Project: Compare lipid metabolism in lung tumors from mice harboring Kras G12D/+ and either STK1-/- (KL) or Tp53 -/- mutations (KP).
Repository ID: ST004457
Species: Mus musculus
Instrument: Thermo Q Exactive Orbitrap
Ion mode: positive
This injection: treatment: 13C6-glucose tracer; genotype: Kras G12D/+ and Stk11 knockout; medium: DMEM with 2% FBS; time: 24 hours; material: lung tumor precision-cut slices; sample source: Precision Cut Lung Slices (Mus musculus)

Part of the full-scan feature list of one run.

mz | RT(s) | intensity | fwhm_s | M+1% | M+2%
262.925 | 107 | 2.6e6 | 20 | - | -
426.931 | 107 | 9.1e5 | 18 | - | -
304.909 | 107 | 8.2e5 | 19 | - | -
333.992 | 107 | 7.5e5 | 21 | - | -
566.893 | 107 | 7.3e5 | 16 | - | -
506.937 | 108 | 2.3e6 | 20 | - | -
508.934 | 108 | 8.7e5 | 20 | - | -
284.009 | 108 | 8.0e5 | 20 | - | -
260.928 | 108 | 7.1e6 | 20 | - | -
466.025 | 108 | 9.2e5 | 25 | - | -
298.073 | 108 | 6.7e5 | 4 | - | -
270.002 | 109 | 4.8e6 | 32 | 18 | -
424.934 | 109 | 2.4e6 | 20 | - | -
276.902 | 109 | 1.3e6 | 19 | - | -
400.889 | 109 | 1.0e6 | 17 | - | -
458.848 | 109 | 9.8e5 | 16 | - | -
526.101 | 109 | 7.8e5 | 15 | - | -
646.899 | 109 | 7.6e5 | 16 | - | -
738.969 | 109 | 6.8e5 | 17 | 29 | -
588.940 | 109 | 1.5e6 | 18 | 12 | -
395.116 | 109 | 1.3e6 | 18 | - | -
449.982 | 109 | 7.4e5 | 21 | - | -
398.126 | 109 | 7.1e5 | 18 | - | -
342.931 | 109 | 7.1e5 | 21 | - | -
301.035 | 109 | 7.1e5 | 20 | - | -
694.988 | 110 | 7.7e5 | 21 | - | -
305.084 | 110 | 9.7e5 | 18 | - | -
381.079 | 110 | 9.1e5 | 18 | - | -
394.132 | 110 | 7.5e5 | 15 | - | -
612.985 | 111 | 1.6e6 | 25 | - | -
326.056 | 111 | 1.5e6 | 26 | - | -
340.072 | 111 | 1.4e6 | 24 | - | -
286.970 | 111 | 1.1e6 | 30 | - | -
317.993 | 111 | 1.0e6 | 22 | - | -
444.098 | 111 | 9.2e5 | 17 | - | -
301.074 | 111 | 1.5e6 | 23 | - | -
300.079 | 111 | 1.1e6 | 21 | - | -
299.009 | 111 | 6.8e5 | 25 | - | -
362.095 | 112 | 6.6e6 | 18 | 11 | -
365.105 | 112 | 4.1e6 | 18 | - | -
302.074 | 112 | 1.6e6 | 18 | - | -
419.153 | 112 | 6.6e5 | 16 | - | -
448.978 | 112 | 5.3e6 | 26 | - | -
540.205 | 112 | 2.9e6 | 20 | - | -
543.215 | 112 | 9.6e5 | 19 | - | -
282.099 | 112 | 8.8e5 | 18 | - | -
300.946 | 113 | 1.3e6 | 26 | - | -
284.105 | 113 | 1.5e6 | 21 | 23 | -
530.982 | 114 | 3.8e6 | 24 | 14 | -
378.069 | 114 | 1.4e6 | 17 | - | -
537.195 | 115 | 2.5e6 | 20 | 19 | -
366.975 | 115 | 3.8e6 | 28 | - | -
464.953 | 115 | 6.7e5 | 22 | - | -
285.975 | 116 | 9.7e5 | 29 | - | -
613.005 | 117 | 8.7e5 | 24 | - | -
448.999 | 117 | 8.6e5 | 29 | 28 | -
284.993 | 118 | 1.1e6 | 29 | - | -
456.966 | 118 | 8.0e5 | 28 | - | -
292.960 | 120 | 1.8e6 | 27 | - | -
538.969 | 120 | 7.9e5 | 26 | - | -
390.994 | 121 | 1.0e6 | 30 | - | -
308.991 | 122 | 6.6e5 | 32 | - | -
531.002 | 123 | 1.4e6 | 28 | - | -
311.089 | 124 | 7.7e5 | 34 | - | -
344.985 | 154 | 9.2e5 | 85 | - | -
252.157 | 155 | 2.9e6 | 31 | - | -
268.131 | 155 | 2.0e6 | 28 | 22 | 7
274.139 | 155 | 8.0e5 | 30 | - | -
262.982 | 172 | 6.9e5 | 122 | - | -
334.186 | 228 | 7.0e5 | 54 | - | -
303.239 | 235 | 8.5e5 | 27 | - | -
282.147 | 237 | 3.1e6 | 24 | 14 | 8
288.155 | 238 | 2.7e6 | 21 | - | -
509.356 | 239 | 2.1e6 | 18 | - | -
336.202 | 257 | 7.6e5 | 17 | 14 | -
265.189 | 260 | 1.3e6 | 7 | 14 | -
299.162 | 260 | 1.0e6 | 7 | 12 | -
375.214 | 262 | 1.5e6 | 7 | 21 | -
317.211 | 262 | 1.1e6 | 7 | 21 | -
335.222 | 262 | 1.1e6 | 8 | 22 | -
318.191 | 264 | 8.3e5 | 13 | - | -
280.189 | 267 | 1.9e6 | 6 | 15 | -
411.322 | 271 | 8.6e5 | 6 | 24 | -
268.189 | 273 | 4.5e6 | 8 | 13 | -
465.330 | 279 | 1.6e6 | 5 | 24 | 4
425.338 | 279 | 3.2e6 | 5 | 26 | 3
485.359 | 280 | 8.8e5 | 6 | 28 | -
294.204 | 282 | 4.8e6 | 5 | 15 | -
272.222 | 282 | 2.3e6 | 5 | 16 | -
254.212 | 283 | 4.8e6 | 5 | 17 | 2
378.212 | 286 | 1.9e6 | 6 | 17 | -
479.346 | 287 | 4.2e6 | 5 | 25 | 3
516.412 | 287 | 1.2e6 | 4 | 27 | -
298.178 | 289 | 1.4e6 | 7 | - | -
271.227 | 289 | 1.3e6 | 14 | - | -
362.217 | 289 | 1.6e6 | 13 | 17 | -
319.270 | 289 | 7.4e5 | 8 | - | -
452.249 | 293 | 1.0e6 | 12 | 18 | -
343.259 | 294 | 6.7e5 | 6 | 17 | -
530.428 | 295 | 1.8e6 | 5 | 28 | 5
